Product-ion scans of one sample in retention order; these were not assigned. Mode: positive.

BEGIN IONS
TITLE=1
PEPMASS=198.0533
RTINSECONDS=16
198.051 100
169.044 37
154.134 31
128.017 18
98.976 17
152.029 12
146.029 11
148.030 10
194.057 10
151.036 10
161.034 10
176.077 9
172.052 8
133.052 7
END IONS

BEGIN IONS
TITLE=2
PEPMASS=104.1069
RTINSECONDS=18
104.107 100
87.043 10
86.062 5
91.122 2
END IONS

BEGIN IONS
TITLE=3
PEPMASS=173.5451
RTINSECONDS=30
171.042 100
150.015 15
172.043 10
163.037 10
148.043 9
154.973 8
161.052 7
98.019 7
147.044 7
119.049 6
169.004 5
129.015 5
157.048 5
119.021 5
END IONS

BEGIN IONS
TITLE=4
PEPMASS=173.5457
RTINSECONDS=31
171.043 100
162.038 38
98.976 10
136.990 7
137.032 7
150.009 7
141.029 6
125.041 6
133.015 6
158.999 5
130.035 5
154.958 4
172.010 4
85.026 4
END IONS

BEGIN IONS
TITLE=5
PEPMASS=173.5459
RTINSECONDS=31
171.043 100
162.038 13
128.021 6
161.014 4
132.005 3
150.011 3
122.019 3
106.991 3
101.022 3
97.967 3
116.999 3
137.030 3
130.013 2
170.041 2
END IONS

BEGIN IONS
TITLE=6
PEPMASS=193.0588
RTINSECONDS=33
171.042 100
162.037 27
74.977 4
152.984 4
177.009 4
159.001 3
180.037 3
139.005 3
148.029 3
137.029 3
161.038 3
84.057 3
169.051 3
161.015 3
END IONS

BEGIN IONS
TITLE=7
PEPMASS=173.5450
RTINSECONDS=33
171.042 100
162.037 18
116.986 8
133.016 7
128.022 7
150.019 7
161.011 5
116.022 5
157.046 5
129.070 4
137.027 4
144.979 4
133.102 4
135.021 3
END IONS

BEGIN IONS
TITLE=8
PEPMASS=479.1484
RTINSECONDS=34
251.069 100
269.080 32
252.071 16
263.067 6
289.091 6
291.061 5
109.026 4
152.109 4
231.090 4
269.028 4
174.970 4
229.001 3
266.083 3
212.076 3
END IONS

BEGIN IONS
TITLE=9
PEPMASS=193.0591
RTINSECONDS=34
171.042 100
162.039 17
183.051 10
180.049 10
159.002 7
157.032 6
193.055 6
189.009 4
140.003 4
153.029 4
164.051 3
141.029 3
174.986 3
178.049 3
END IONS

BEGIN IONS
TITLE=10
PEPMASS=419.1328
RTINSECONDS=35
409.104 100
286.082 100
203.023 79
145.051 64
127.038 41
323.066 39
85.028 31
185.014 29
245.034 27
234.057 24
263.045 24
410.100 24
221.037 23
341.077 23
END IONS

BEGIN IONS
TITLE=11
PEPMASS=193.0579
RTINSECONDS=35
171.041 100
162.036 23
128.022 11
137.029 8
153.031 5
161.038 5
148.040 4
170.037 4
138.031 4
174.046 4
172.036 3
135.053 3
107.959 3
162.193 3
END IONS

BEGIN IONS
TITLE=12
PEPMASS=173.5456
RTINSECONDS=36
171.043 100
162.039 12
128.024 8
172.043 6
128.984 5
133.021 4
119.020 4
97.027 4
162.195 4
157.048 3
139.026 3
151.027 3
147.041 3
152.991 2
END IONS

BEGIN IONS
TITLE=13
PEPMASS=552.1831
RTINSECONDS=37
289.090 100
284.133 25
267.111 16
145.049 15
286.083 13
290.094 12
127.037 10
203.053 9
163.061 8
409.104 8
285.143 7
85.028 5
305.054 5
263.047 4
END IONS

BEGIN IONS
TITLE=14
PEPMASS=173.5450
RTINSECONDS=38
171.042 100
162.037 35
133.981 10
115.964 7
97.033 6
149.021 6
156.964 6
157.011 6
128.016 5
127.032 5
130.008 5
139.034 5
150.010 5
170.962 5
END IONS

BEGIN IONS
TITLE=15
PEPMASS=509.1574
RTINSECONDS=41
281.078 100
299.093 62
251.068 47
282.086 46
177.052 33
260.101 31
269.078 20
322.105 18
171.063 17
252.081 17
284.071 16
414.084 14
317.040 12
328.929 12
END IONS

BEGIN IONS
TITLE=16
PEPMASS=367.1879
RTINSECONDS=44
322.134 100
160.071 60
365.146 59
346.028 55
185.049 48
302.017 40
320.903 40
115.077 36
251.067 36
347.024 36
295.074 34
365.001 34
188.974 33
195.073 33
END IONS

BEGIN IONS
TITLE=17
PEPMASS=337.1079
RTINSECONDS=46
337.106 100
221.191 16
163.149 10
171.985 9
293.017 9
314.891 9
121.104 8
288.050 8
81.043 7
335.133 7
152.026 7
259.094 7
295.115 7
277.897 6
END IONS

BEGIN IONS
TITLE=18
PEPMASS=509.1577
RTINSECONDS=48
281.079 100
251.071 27
269.081 17
299.088 16
282.089 14
270.086 8
225.074 7
230.084 7
336.896 6
300.092 6
328.085 6
443.066 6
116.073 6
289.079 6
END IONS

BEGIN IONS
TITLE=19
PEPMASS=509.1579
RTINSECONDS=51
281.081 100
299.090 41
251.068 17
300.092 11
282.086 8
109.104 7
269.064 6
322.115 6
358.848 6
410.821 6
230.080 6
299.138 6
209.079 5
203.173 5
END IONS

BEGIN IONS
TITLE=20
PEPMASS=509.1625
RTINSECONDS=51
281.078 100
251.066 39
282.087 20
299.088 19
252.073 10
269.081 9
300.094 8
322.103 6
266.060 5
177.054 5
227.094 5
300.131 5
300.176 5
108.037 4
END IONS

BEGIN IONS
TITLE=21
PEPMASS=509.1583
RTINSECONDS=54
281.080 100
251.066 40
299.092 35
269.076 14
225.078 9
282.085 9
145.048 7
226.081 6
383.258 6
234.054 6
143.001 5
122.032 5
179.010 5
314.975 5
END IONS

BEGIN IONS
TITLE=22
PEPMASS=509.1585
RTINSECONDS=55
281.079 100
251.071 47
299.088 34
282.081 17
269.083 12
244.068 7
388.894 7
420.662 7
322.993 6
225.077 6
177.059 6
300.059 6
322.112 5
267.074 5
END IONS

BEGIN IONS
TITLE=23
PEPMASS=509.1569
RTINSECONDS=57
281.081 100
251.068 64
299.090 30
282.085 16
167.070 10
252.075 10
177.056 8
229.088 8
269.074 8
292.086 8
281.132 7
420.382 7
337.980 6
427.041 6
END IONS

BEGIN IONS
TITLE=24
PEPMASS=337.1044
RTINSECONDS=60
337.105 100
316.906 23
294.924 19
296.101 12
202.809 11
322.367 10
333.095 10
299.923 10
211.942 9
234.064 9
158.061 7
272.911 7
318.855 7
270.923 7
END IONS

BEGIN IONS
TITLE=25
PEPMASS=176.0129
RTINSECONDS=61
158.003 100
150.022 36
156.960 34
97.971 31
173.983 29
157.084 27
116.977 25
125.006 24
147.050 23
129.022 22
162.992 21
166.984 17
129.952 15
END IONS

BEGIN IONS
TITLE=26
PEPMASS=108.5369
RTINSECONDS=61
98.512 100
87.003 51
97.516 24
106.520 16
95.009 11
96.509 9
96.007 7
END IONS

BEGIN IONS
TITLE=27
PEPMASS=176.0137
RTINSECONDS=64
176.015 100
157.999 89
156.960 79
158.970 45
161.042 36
110.017 35
140.964 31
111.007 30
133.981 30
116.978 24
125.001 16
END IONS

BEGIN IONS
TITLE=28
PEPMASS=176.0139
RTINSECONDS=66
124.996 100
122.016 76
172.969 76
115.019 73
133.971 61
176.013 58
106.992 52
156.948 52
136.945 42
END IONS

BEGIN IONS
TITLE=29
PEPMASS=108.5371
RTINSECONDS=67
96.009 100
87.002 50
98.014 41
END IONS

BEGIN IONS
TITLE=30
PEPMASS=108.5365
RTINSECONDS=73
98.513 100
96.009 20
97.518 16
106.507 12
87.006 7
97.787 6
100.520 5
99.310 5
END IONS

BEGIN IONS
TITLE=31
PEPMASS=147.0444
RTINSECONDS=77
147.043 100
91.052 23
119.053 14
133.981 11
129.138 10
131.072 9
76.927 5
END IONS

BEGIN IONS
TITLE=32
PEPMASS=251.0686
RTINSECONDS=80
251.070 100
234.951 21
133.067 15
207.055 13
231.997 13
239.039 12
185.031 12
230.129 12
167.039 11
147.049 10
145.049 8
127.036 7
154.015 7
235.936 7
END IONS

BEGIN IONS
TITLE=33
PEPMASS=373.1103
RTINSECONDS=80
373.114 100
147.044 25
329.125 14
327.161 11
287.107 7
289.057 7
191.024 6
239.072 5
219.015 5
195.008 4
297.119 4
158.998 4
285.116 4
354.881 4
END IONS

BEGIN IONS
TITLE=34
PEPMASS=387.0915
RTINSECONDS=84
177.057 100
145.025 64
207.069 56
301.060 55
297.089 43
385.134 33
205.120 31
169.128 29
247.998 28
141.043 27
367.021 26
156.976 25
170.080 25
211.021 25
END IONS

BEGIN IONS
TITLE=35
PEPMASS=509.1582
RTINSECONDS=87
281.078 100
251.071 68
177.057 65
300.096 41
282.091 36
299.089 29
450.155 28
269.084 26
247.031 24
507.222 22
234.993 18
178.060 17
216.118 17
461.073 17
END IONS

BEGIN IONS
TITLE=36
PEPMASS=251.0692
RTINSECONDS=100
251.071 100
234.953 16
177.052 16
196.086 11
233.092 11
238.090 11
243.086 11
200.045 10
146.164 9
241.056 8
230.062 8
125.992 8
121.066 7
221.087 7
END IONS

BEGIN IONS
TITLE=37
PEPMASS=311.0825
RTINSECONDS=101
279.064 100
193.048 29
288.065 24
105.034 21
85.027 12
91.055 11
206.036 8
215.041 8
269.999 8
219.012 7
161.017 7
251.990 7
129.046 6
297.074 6
END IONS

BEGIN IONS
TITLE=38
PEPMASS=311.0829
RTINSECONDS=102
279.062 100
193.048 32
105.034 15
267.016 13
177.055 11
270.066 11
288.064 10
237.030 9
309.125 9
219.021 8
215.043 8
279.023 7
213.042 7
251.056 7
END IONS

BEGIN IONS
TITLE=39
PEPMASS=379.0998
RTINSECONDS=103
379.100 100
231.051 13
314.153 11
313.140 10
377.121 10
361.216 10
133.078 9
372.193 9
177.015 9
338.045 9
289.049 8
256.104 8
133.100 8
197.119 8
END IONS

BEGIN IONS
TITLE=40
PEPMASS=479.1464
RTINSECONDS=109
251.069 100
269.079 40
252.073 19
177.054 13
133.065 12
149.097 10
371.106 9
181.051 8
329.168 8
283.055 7
194.927 6
299.085 6
384.410 6
119.055 6
END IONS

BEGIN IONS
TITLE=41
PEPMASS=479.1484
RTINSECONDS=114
251.068 100
269.081 30
252.073 18
225.072 9
177.051 7
95.061 7
371.130 6
411.153 5
245.087 5
115.044 5
416.397 5
188.031 5
360.925 5
109.067 5
END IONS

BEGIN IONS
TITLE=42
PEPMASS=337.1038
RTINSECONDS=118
337.103 100
335.214 22
177.054 21
230.035 8
243.067 5
307.053 5
235.031 5
325.106 5
153.071 5
256.094 5
202.259 5
329.113 5
304.071 4
326.056 4
END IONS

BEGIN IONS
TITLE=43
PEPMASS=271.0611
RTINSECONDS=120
120.081 100
271.062 80
206.082 52
202.090 39
226.089 34
256.137 29
249.064 28
222.044 23
238.078 21
264.058 21
172.074 20
252.089 17
220.067 17
207.090 16
END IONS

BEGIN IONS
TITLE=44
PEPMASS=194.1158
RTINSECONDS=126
194.114 100
170.040 45
182.050 24
161.041 22
147.037 15
142.030 13
152.033 13
158.022 13
138.954 13
138.029 13
161.129 11
133.063 11
179.049 11
116.071 9
END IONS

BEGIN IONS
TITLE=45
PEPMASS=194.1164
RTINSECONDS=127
194.118 100
179.044 61
170.041 58
182.045 16
173.039 15
161.042 14
138.098 13
177.055 9
152.953 8
185.059 8
176.934 5
END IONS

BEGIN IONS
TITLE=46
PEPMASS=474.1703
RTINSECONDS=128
185.099 100
430.184 95
474.172 61
229.085 50
203.072 38
431.183 31
177.054 31
127.031 26
186.105 22
145.031 16
230.100 15
145.046 13
187.095 12
245.116 12
END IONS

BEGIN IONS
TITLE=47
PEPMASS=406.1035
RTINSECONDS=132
406.106 100
229.091 22
396.069 15
247.091 15
377.058 15
261.056 15
257.020 15
177.054 14
225.050 12
85.023 12
273.022 11
320.110 11
372.195 10
107.083 10
END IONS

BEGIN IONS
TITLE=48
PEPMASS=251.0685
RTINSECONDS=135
251.066 100
217.061 15
234.955 11
230.072 11
193.084 11
93.078 10
200.038 10
238.248 10
238.079 9
134.997 8
122.061 8
205.104 8
204.050 8
236.992 7
END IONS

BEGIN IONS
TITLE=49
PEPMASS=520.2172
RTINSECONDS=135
207.066 100
520.221 72
175.041 38
121.064 18
147.045 17
208.073 15
152.110 15
119.048 7
507.499 7
219.099 7
351.104 6
259.089 5
260.104 5
369.122 5
END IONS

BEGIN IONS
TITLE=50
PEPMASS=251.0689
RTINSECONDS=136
251.068 100
249.028 18
219.020 11
198.960 9
192.064 9
122.075 9
133.066 8
249.071 8
105.033 7
193.040 7
241.111 7
206.089 7
234.943 7
148.031 6
END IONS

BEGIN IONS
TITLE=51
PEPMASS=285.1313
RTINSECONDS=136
285.132 100
271.046 8
164.074 6
265.077 5
198.053 5
243.061 5
269.924 5
153.126 5
262.908 5
97.029 5
201.032 4
213.080 4
251.917 4
253.041 4
END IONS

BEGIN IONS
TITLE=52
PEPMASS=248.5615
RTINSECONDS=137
151.040 100
237.053 43
161.013 32
203.022 30
143.002 25
152.044 15
221.033 13
124.991 10
245.037 9
246.062 9
162.023 7
205.030 6
179.027 6
177.005 6
END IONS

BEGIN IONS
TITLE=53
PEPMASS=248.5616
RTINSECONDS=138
151.038 100
203.026 28
237.050 25
221.034 23
179.024 14
246.056 12
185.015 12
161.009 10
245.034 7
143.004 7
116.987 6
177.038 6
205.010 5
160.988 4
END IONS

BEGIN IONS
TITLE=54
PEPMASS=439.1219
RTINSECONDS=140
439.118 100
353.085 55
375.054 10
135.120 10
437.147 10
299.099 7
243.061 7
383.201 7
412.813 7
437.220 7
207.060 7
209.074 7
213.080 7
293.068 6
END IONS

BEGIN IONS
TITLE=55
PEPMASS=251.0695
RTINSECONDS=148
251.071 100
210.946 17
234.952 15
145.042 14
148.045 13
156.974 13
79.056 12
218.067 12
232.054 12
245.952 10
94.075 9
167.013 8
191.024 8
152.947 8
END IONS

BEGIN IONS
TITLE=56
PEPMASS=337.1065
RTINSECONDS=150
337.104 100
177.054 26
312.931 11
264.053 9
294.915 7
207.066 7
127.030 6
315.077 6
330.942 6
331.098 6
119.055 5
239.113 5
277.075 5
280.077 5
END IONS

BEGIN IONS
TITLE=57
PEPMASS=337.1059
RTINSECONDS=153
337.103 100
312.934 12
168.076 10
177.054 9
175.037 8
276.061 8
207.071 7
294.067 7
305.098 7
313.929 6
317.122 6
257.012 6
181.050 5
328.082 5
END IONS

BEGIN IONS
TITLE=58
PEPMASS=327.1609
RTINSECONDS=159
327.158 100
285.110 30
297.116 27
239.070 21
271.095 21
151.080 17
255.068 16
121.105 10
155.071 8
161.130 7
272.107 7
253.084 7
253.124 7
291.201 7
END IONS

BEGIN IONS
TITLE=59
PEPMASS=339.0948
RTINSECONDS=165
337.107 100
177.056 63
305.088 24
145.029 20
179.069 19
269.058 12
161.059 11
272.063 11
339.097 11
147.045 11
251.023 11
303.101 11
313.064 10
180.075 10
END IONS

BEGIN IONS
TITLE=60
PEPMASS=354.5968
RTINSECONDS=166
334.083 100
343.089 96
303.083 44
177.056 42
153.018 38
325.077 34
201.053 25
177.008 24
305.083 16
335.084 15
219.021 14
270.034 13
261.050 11
341.029 10
END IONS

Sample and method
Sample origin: Citrus sinensis
MS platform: maXis 4G
Preparation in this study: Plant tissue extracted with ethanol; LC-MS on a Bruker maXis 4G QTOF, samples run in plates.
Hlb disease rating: 1
Genotype: rootstock: Swingle
Strain: Hamlin
Material: Budwood
Project: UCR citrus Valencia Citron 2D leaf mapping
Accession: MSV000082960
